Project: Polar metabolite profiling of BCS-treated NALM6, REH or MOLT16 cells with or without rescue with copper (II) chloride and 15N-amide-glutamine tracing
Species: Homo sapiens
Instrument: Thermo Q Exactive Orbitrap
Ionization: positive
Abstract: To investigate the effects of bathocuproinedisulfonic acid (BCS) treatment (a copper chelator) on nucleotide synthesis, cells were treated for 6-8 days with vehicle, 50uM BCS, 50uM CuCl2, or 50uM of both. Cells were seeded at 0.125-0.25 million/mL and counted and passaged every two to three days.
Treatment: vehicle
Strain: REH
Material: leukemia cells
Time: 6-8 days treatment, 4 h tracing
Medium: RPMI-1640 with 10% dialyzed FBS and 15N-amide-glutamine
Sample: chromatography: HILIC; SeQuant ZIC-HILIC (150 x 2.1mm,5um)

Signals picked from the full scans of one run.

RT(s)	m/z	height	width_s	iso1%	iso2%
111	798.629	5.8e5	23	-	-
111	421.317	5.4e5	16	-	-
111	745.555	5.3e5	41	-	-
111	82.955	5.1e5	34	-	-
111	864.642	4.8e5	22	-	-
111	767.535	4.6e5	25	-	-
111	81.394	4.3e5	29	-	-
111	84.507	4.2e5	38	-	-
111	338.341	4.0e5	22	-	-
111	87.511	3.6e5	22	-	-
111	84.285	3.5e5	7	-	-
111	804.549	3.4e5	21	51	-
111	86.951	3.3e5	22	-	-
111	817.645	3.0e5	20	-	-
111	800.648	2.8e5	22	39	-
111	81.618	2.8e5	23	-	-
111	85.398	2.4e5	18	-	-
111	87.623	2.2e5	32	-	-
111	83.067	2.1e5	28	-	-
111	87.175	2.1e5	22	-	-
111	84.619	2.0e5	34	-	-
111	802.663	2.0e5	35	-	-
111	733.589	2.0e5	42	-	-
111	764.517	1.9e5	19	-	-
111	90.178	1.8e5	16	-	-
111	89.954	1.8e5	25	-	-
111	81.506	1.8e5	22	-	-
111	79.841	1.7e5	22	-	-
111	80.065	1.7e5	20	-	-
111	842.579	1.5e5	18	-	-
111	678.502	1.5e5	15	-	-
111	87.063	1.5e5	18	-	-
111	883.600	1.5e5	16	-	-
111	78.503	1.3e5	16	-	-
112	680.517	8.4e5	19	33	-
112	701.553	5.6e5	15	39	-
112	704.520	4.7e5	25	51	-
112	443.040	3.8e5	19	-	-
112	771.565	3.6e5	23	-	-
112	690.538	2.6e5	22	-	-
112	824.646	2.5e5	34	-	-
112	336.325	2.3e5	25	-	-
112	78.174	2.0e5	32	-	-
112	664.526	2.0e5	22	-	-
112	576.410	1.9e5	19	-	-
112	742.572	1.9e5	29	-	-
112	781.588	1.8e5	15	-	-
112	392.253	1.8e5	10	-	-
112	406.999	1.7e5	15	-	-
113	293.174	1.3e5	9	-	-
115	327.007	3.5e5	25	-	-
115	84.285	3.2e5	18	-	-
115	810.674	3.0e5	44	50	-
115	352.320	2.7e5	47	-	-
115	664.458	2.6e5	26	-	-
115	814.683	2.6e5	51	-	-
115	449.348	2.3e5	26	-	-
115	312.325	2.2e5	15	-	-
115	702.538	2.2e5	29	-	-
115	620.434	2.0e5	28	-	-
115	532.385	1.9e5	19	-	-
115	444.032	1.9e5	20	-	-
115	221.117	1.8e5	15	-	-
115	193.123	1.5e5	25	-	-
115	269.210	1.5e5	12	-	-
115	237.112	1.5e5	12	-	-
115	291.252	1.2e5	10	-	-
116	343.152	6.5e5	26	29	-
116	118.065	6.2e5	34	-	-
116	470.068	6.1e5	34	-	-
116	719.538	4.1e5	34	-	-
116	256.850	4.0e5	18	51	-
116	797.583	4.0e5	22	-	-
116	105.034	4.0e5	29	-	-
116	312.100	3.7e5	18	-	-
116	329.004	3.3e5	25	-	-
116	295.189	3.2e5	20	-	-
116	485.358	2.9e5	20	-	-
116	717.558	2.8e5	23	-	-
116	356.242	2.7e5	20	-	-
116	373.174	2.4e5	32	-	-
116	284.069	2.3e5	18	-	-
116	369.237	2.1e5	16	-	-
116	648.627	2.0e5	41	-	-
116	209.118	2.0e5	29	-	-
116	737.577	1.9e5	19	-	-
116	866.655	1.9e5	18	-	-
116	502.041	1.8e5	22	-	-
116	255.122	1.7e5	20	-	-
116	288.252	1.4e5	10	-	-
116	354.335	1.4e5	22	-	-
116	313.142	1.3e5	26	-	-
118	211.170	1.7e5	38	-	-
118	269.138	1.6e5	7	-	-
118	308.278	1.4e5	22	-	-
119	309.226	2.9e5	28	-	-
119	675.538	2.8e5	29	-	-
119	358.367	2.2e5	51	-	-
119	401.340	1.7e5	28	-	-
119	230.175	1.7e5	7	-	-
121	522.356	2.8e5	26	-	-
121	378.986	2.0e5	21	-	-
122	167.107	1.4e5	25	-	-
124	86.079	4.2e5	26	-	-
125	176.071	7.8e5	35	-	-
125	264.078	7.0e5	26	20	34
125	180.125	1.8e5	34	-	-
125	497.343	1.4e5	10	-	-
125	370.045	1.3e5	19	-	-
127	73.076	8.0e5	6	-	-
127	102.066	5.2e5	6	-	-
127	251.185	4.8e5	28	-	-
127	131.082	4.4e5	6	-	-
127	113.108	3.6e5	7	-	-
127	145.097	3.4e5	13	-	-
127	116.082	3.2e5	7	-	-
127	184.108	2.9e5	25	-	-
127	171.088	2.8e5	35	-	-
127	209.154	2.5e5	37	-	-
127	195.088	2.3e5	72	-	-
127	100.051	2.2e5	12	-	-
127	139.123	2.2e5	18	-	-
127	163.133	2.1e5	44	-	-
127	100.087	2.1e5	44	-	-
127	199.119	2.0e5	25	-	-
127	171.124	2.0e5	28	-	-
127	175.098	1.9e5	56	-	-
127	205.159	1.9e5	31	-	-
127	250.062	1.9e5	18	-	-
127	444.379	1.8e5	40	-	-
127	212.115	1.7e5	19	-	-
127	102.091	1.7e5	13	-	-
127	130.061	1.5e5	9	-	-
127	206.140	1.5e5	21	-	-
127	84.044	1.4e5	12	-	-
128	380.163	3.5e5	28	-	-
128	302.242	2.1e5	18	-	-
128	211.097	1.9e5	22	-	-
128	237.169	1.5e5	16	-	-
128	135.067	1.4e5	9	-	-
128	289.248	1.3e5	15	-	-
128	352.131	1.2e5	10	-	-
128	295.210	1.0e5	21	-	-
130	496.340	5.0e5	40	-	-
130	124.083	4.9e5	18	-	-
130	245.193	3.2e5	23	-	-
130	432.279	2.3e5	21	-	-
130	356.013	1.5e5	21	-	-
130	473.083	1.4e5	12	-	-
130	178.159	1.4e5	22	-	-
131	124.083	3.4e5	21	-	-
131	330.053	2.2e5	43	-	-
131	193.159	1.6e5	29	-	-
131	154.061	1.4e5	13	-	-
131	127.050	1.4e5	28	-	-
131	343.294	1.4e5	12	-	-
131	213.160	1.2e5	26	-	-
133	309.125	2.9e5	25	-	-
133	350.059	2.5e5	23	-	-
133	134.071	1.7e5	180	-	-
133	210.135	1.5e5	21	-	-
134	460.070	3.3e5	10	-	-
134	388.253	3.1e5	25	-	-
134	229.199	2.6e5	51	-	-
134	193.144	2.2e5	21	-	-
135	344.226	4.4e5	22	-	-
135	216.196	2.0e5	28	-	-
135	180.175	1.9e5	18	-	-
135	180.102	1.8e5	18	-	-
135	461.358	1.7e5	37	-	-
135	236.047	1.5e5	12	-	-
135	208.170	1.3e5	18	-	-
137	380.035	6.5e5	29	-	-
137	198.186	3.6e5	21	-	-
137	972.730	2.1e5	38	-	-
137	461.062	1.6e5	7	-	-
137	179.064	1.6e5	10	-	-
137	163.148	1.3e5	7	-	-
137	170.118	1.2e5	19	-	-
137	209.092	1.1e5	12	-	-
137	164.144	1.1e5	12	-	-
138	349.067	9.5e5	28	-	-
138	212.165	6.9e5	16	-	-
138	222.135	1.5e5	37	-	-
140	157.136	7.3e5	13	-	-
140	230.175	3.2e5	16	-	-
140	214.180	2.2e5	48	-	-
140	249.134	2.0e5	19	-	-
140	224.114	1.7e5	18	-	-
140	209.104	1.5e5	7	-	-
140	516.009	1.3e5	9	-	-
140	183.102	1.2e5	18	-	-
140	139.062	1.1e5	12	-	-
140	128.107	9.2e4	12	-	-
141	300.200	5.6e5	19	-	-
141	283.174	4.6e5	18	-	-
141	224.029	2.3e5	9	-	-
141	150.066	1.1e5	18	-	-
143	222.032	5.7e5	12	-	-
143	182.104	1.2e5	12	-	-
144	196.097	2.6e5	15	-	-
144	167.155	1.7e5	23	-	-
144	174.149	1.5e5	12	-	-
146	338.097	6.7e5	13	-	-
146	256.175	5.8e5	13	-	-
146	445.051	5.4e5	10	-	-
146	220.072	5.4e5	18	-	-
146	529.049	4.2e5	12	-	-
146	198.149	4.2e5	7	-	-
146	398.046	4.0e5	10	-	-
146	309.107	3.7e5	16	-	-
146	261.086	2.4e5	22	-	-
146	216.123	2.2e5	29	-	-
146	123.100	1.8e5	28	-	-
146	506.086	1.8e5	6	-	-
146	300.288	1.6e5	22	-	-
146	128.071	1.3e5	16	-	-
146	400.242	1.2e5	10	-	-
147	446.992	6.4e5	10	-	-
147	280.092	6.1e5	9	-	-
147	462.966	3.7e5	9	-	-
147	150.079	3.5e5	12	-	-
147	485.111	2.7e5	13	-	-
147	289.066	2.5e5	9	-	-
147	136.040	1.5e5	7	-	-
149	114.092	6.6e5	19	-	-
149	470.068	6.4e5	9	-	-
149	151.087	6.3e5	27	-	-
149	147.055	4.7e5	15	-	-
149	295.091	3.0e5	43	-	-
149	361.049	2.0e5	15	-	-
149	237.098	1.8e5	12	-	-
149	421.016	1.7e5	10	-	-
149	378.074	1.6e5	72	-	-
149	298.102	1.6e5	10	-	-
149	159.056	1.5e5	9	-	-
150	413.125	6.6e5	13	-	-
150	87.399	4.0e5	13	-	-
150	404.074	3.8e5	13	-	-
150	355.171	3.3e5	15	-	-
150	178.098	3.0e5	22	-	-
150	86.084	2.7e5	28	-	-
150	818.636	2.4e5	15	-	-
150	318.053	2.2e5	31	-	-
150	242.175	1.8e5	34	-	-
150	219.057	1.6e5	49	-	-
152	241.081	8.9e5	15	-	-
152	168.079	6.8e5	19	-	-
152	813.679	5.9e5	53	-	-
152	135.055	5.6e5	31	-	-
152	119.060	3.4e5	29	-	-
152	208.108	3.2e5	46	-	-
152	249.087	3.0e5	15	-	-
152	370.045	2.9e5	10	-	-
152	193.078	2.8e5	21	-	-
152	271.055	2.4e5	25	-	-
152	242.074	2.2e5	13	-	-
152	343.038	2.2e5	43	-	-
152	236.114	2.1e5	18	-	-
152	206.140	2.0e5	6	-	-
152	257.076	1.9e5	7	-	-
152	322.102	1.9e5	13	-	-
152	255.061	1.8e5	16	-	-
152	310.110	1.8e5	78	-	-
152	357.087	1.8e5	35	-	-
152	151.050	1.7e5	47	-	-
152	364.059	1.7e5	9	-	-
152	412.129	1.6e5	7	-	-
152	586.123	1.5e5	15	-	-
153	377.094	7.3e5	28	-	-
153	239.085	6.9e5	25	-	-
153	300.070	2.8e5	19	-	-
153	107.060	2.4e5	32	-	-
153	208.016	2.3e5	25	-	-
153	212.150	2.2e5	32	-	-
153	282.108	2.2e5	16	-	-
153	461.010	2.1e5	38	-	-
153	171.124	1.9e5	86	-	-
153	211.046	1.8e5	22	-	-
153	169.072	1.6e5	47	-	-
153	222.099	1.3e5	19	-	-
155	124.083	5.5e5	27	-	-
155	124.123	2.5e5	19	-	-
155	179.064	1.8e5	358	-	-
156	283.029	3.1e5	40	-	-
156	221.092	2.8e5	31	-	-
156	439.027	2.6e5	25	-	-
156	148.087	2.4e5	127	-	-
156	194.081	2.1e5	22	-	-
156	261.048	1.9e5	18	-	-
156	141.085	1.7e5	21	-	-
156	154.061	1.5e5	43	-	-
158	239.079	6.0e5	15	-	-
158	167.089	5.4e5	18	-	-
158	167.076	5.1e5	9	-	-
158	431.035	4.3e5	35	-	-
158	341.140	4.3e5	13	-	-
158	138.092	2.2e5	41	-	-
158	169.089	2.0e5	30	-	-
158	82.955	1.6e5	37	-	-
158	97.064	1.6e5	31	-	-
158	121.064	1.3e5	7	-	-
159	279.096	9.6e5	41	-	-
159	388.056	3.0e5	31	-	-
159	111.067	2.7e5	13	-	-
159	168.123	2.1e5	27	-	-
160	199.145	1.1e5	12	-	-
160	206.093	1.1e5	28	-	-
163	347.080	3.0e5	40	-	-
163	280.100	2.1e5	40	-	-
163	226.082	1.9e5	19	-	-
165	169.097	9.8e5	35	-	-
165	167.076	4.4e5	18	-	-
165	373.063	1.3e5	10	-	-
165	209.154	1.3e5	7	-	-
166	251.102	9.4e5	27	-	-
166	283.091	4.5e5	27	-	-
166	300.089	2.7e5	16	-	-
166	478.091	2.0e5	34	-	-
166	823.637	1.6e5	7	-	-
166	298.095	1.6e5	24	-	-
166	230.175	1.5e5	16	-	-
166	722.593	1.4e5	18	-	-
166	307.091	1.2e5	7	-	-
166	771.565	1.1e5	9	-	-
168	100.063	7.4e5	12	-	-
168	99.079	7.2e5	12	-	-
168	337.102	4.2e5	58	-	-
168	124.093	2.7e5	57	-	-
168	324.063	2.2e5	43	-	-
168	120.056	1.3e5	16	-	-
168	506.087	1.2e5	12	-	-
168	163.112	1.2e5	12	-	-
169	124.064	8.8e5	34	-	-
169	189.114	1.5e5	41	-	-
169	199.108	1.2e5	32	-	-
171	225.087	5.7e5	25	-	-
171	190.062	1.6e5	27	-	-
171	237.196	1.5e5	18	-	-
171	338.341	1.2e5	50	-	-
171	821.621	1.1e5	13	-	-
172	417.020	8.7e5	25	-	-
172	188.056	6.9e5	28	-	-
172	220.072	4.7e5	25	-	-
172	250.118	4.5e5	27	-	-
172	555.109	3.8e5	30	-	-
172	299.086	2.8e5	31	-	-
172	182.093	2.3e5	128	-	-
172	227.103	2.1e5	84	-	-
172	233.092	1.5e5	22	-	-
172	124.095	1.2e5	9	-	-
172	285.071	1.2e5	6	-	-
174	363.024	4.9e5	21	-	-
174	269.076	3.2e5	46	-	-
174	118.050	3.0e5	9	-	-
174	239.078	3.0e5	10	-	-
174	164.082	2.4e5	79	-	-
174	278.074	2.4e5	16	-	-
174	169.145	2.0e5	89	-	-
174	693.557	1.8e5	27	-	-
174	355.004	1.5e5	19	-	-
174	239.127	1.5e5	18	-	-
174	378.998	1.4e5	15	-	-
174	208.155	1.4e5	18	-	-
174	101.035	1.4e5	7	-	-
174	210.088	1.3e5	16	-	-
174	142.123	1.2e5	35	-	-
174	96.044	1.2e5	24	-	-
175	524.098	2.9e5	37	-	-
175	278.112	2.8e5	28	-	-
175	198.096	1.4e5	18	-	-
175	100.076	1.3e5	15	-	-
177	128.052	1.5e5	12	-	-
177	289.055	1.1e5	12	-	-
178	323.032	4.1e5	21	-	-
178	371.107	1.9e5	55	-	-
178	134.081	1.7e5	10	-	-
178	194.045	1.7e5	27	-	-
178	268.129	1.5e5	31	-	-
178	285.107	1.4e5	38	-	-
178	224.103	1.3e5	25	-	-
178	352.058	1.3e5	13	-	-
180	297.107	3.0e5	70	-	-
180	576.088	2.3e5	25	-	-
180	170.118	2.2e5	38	-	-
180	355.062	1.8e5	21	-	-
180	267.097	1.4e5	44	-	-
181	358.069	1.9e5	21	-	-
181	475.073	1.5e5	13	-	-
183	396.084	7.1e5	28	18	-
183	200.056	5.9e5	27	-	-
183	114.055	4.6e5	37	-	-
183	168.012	1.4e5	19	-	-
183	162.103	1.3e5	24	-	-
183	358.367	1.1e5	16	-	-
183	246.097	1.0e5	13	-	-
184	271.092	8.1e5	31	-	-
184	185.045	1.9e5	18	-	-
184	180.113	1.6e5	31	-	-
184	239.102	1.3e5	29	-	-
